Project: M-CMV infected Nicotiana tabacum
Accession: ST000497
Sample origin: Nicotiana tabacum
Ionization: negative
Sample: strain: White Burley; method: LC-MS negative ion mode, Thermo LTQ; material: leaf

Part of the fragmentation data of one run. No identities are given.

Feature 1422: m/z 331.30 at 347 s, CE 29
> 313.29 ... 100
> 314.22 ... 24
> 331.27 ... 31

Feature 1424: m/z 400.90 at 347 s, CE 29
> 149.97 ... 8
> 255.33 ... 23
> 269.35 ... 9
> 283.37 ... 100
> 311.27 ... 19
> 327.33 ... 41
> 339.37 ... 7
> 344.45 ... 9
> 351.52 ... 7
> 353.38 ... 13
> 354.75 ... 12
> 355.50 ... 7
> 356.31 ... 8
> 357.39 ... 16
> 369.22 ... 9
> 383.27 ... 25
> 384.36 ... 11
> 385.54 ... 15

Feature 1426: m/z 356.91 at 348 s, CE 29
> 295.31 ... 22
> 296.34 ... 5
> 313.27 ... 100
> 314.29 ... 20
> 331.31 ... 16
> 332.46 ... 4
> 357.27 ... 6

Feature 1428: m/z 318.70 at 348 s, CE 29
> 180.96 ... 3
> 217.14 ... 4
> 244.97 ... 3
> 255.29 ... 6
> 267.29 ... 7
> 273.30 ... 19
> 275.32 ... 5
> 285.36 ... 44
> 286.48 ... 16
> 297.46 ... 14
> 298.52 ... 100
> 299.44 ... 36
> 300.26 ... 14
> 303.21 ... 28
> 303.99 ... 4
> 304.74 ... 6
> 315.38 ... 5
> 318.53 ... 70

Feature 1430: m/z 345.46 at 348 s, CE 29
> 313.26 ... 100
> 314.28 ... 22
> 331.31 ... 32
> 332.32 ... 8

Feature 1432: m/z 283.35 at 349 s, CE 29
> 199.11 ... 3
> 265.14 ... 76
> 266.16 ... 17
> 283.18 ... 100

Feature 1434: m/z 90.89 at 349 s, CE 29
> 59.00 ... 1
> 71.00 ... 2
> 89.04 ... 2
> 90.71 ... 100

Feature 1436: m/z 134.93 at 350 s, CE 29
> 90.86 ... 100
> 135.02 ... 10

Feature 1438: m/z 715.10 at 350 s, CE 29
> 255.23 ... 5
> 279.29 ... 34
> 280.39 ... 7
> 281.40 ... 5
> 283.44 ... 100
> 451.37 ... 7
> 477.37 ... 6
> 534.64 ... 6
> 552.57 ... 6
> 623.69 ... 5
> 625.71 ... 8
> 654.70 ... 5
> 683.71 ... 28
> 684.82 ... 8
> 697.35 ... 6
> 698.50 ... 6
> 700.74 ... 5
> 714.73 ... 9

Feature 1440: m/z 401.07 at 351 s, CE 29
> 151.03 ... 18
> 191.14 ... 16
> 214.99 ... 14
> 283.27 ... 15
> 296.80 ... 12
> 300.47 ... 13
> 303.56 ... 18
> 311.22 ... 46
> 315.25 ... 12
> 329.45 ... 13
> 355.98 ... 11
> 357.27 ... 52
> 369.58 ... 11
> 370.80 ... 34
> 381.51 ... 13
> 383.38 ... 100
> 385.27 ... 33
> 386.45 ... 33

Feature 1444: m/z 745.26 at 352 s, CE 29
> 249.19 ... 47
> 277.17 ... 100
> 485.21 ... 6
> 513.13 ... 10

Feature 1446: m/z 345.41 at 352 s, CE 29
> 313.26 ... 100
> 314.30 ... 21
> 331.32 ... 34
> 332.31 ... 9
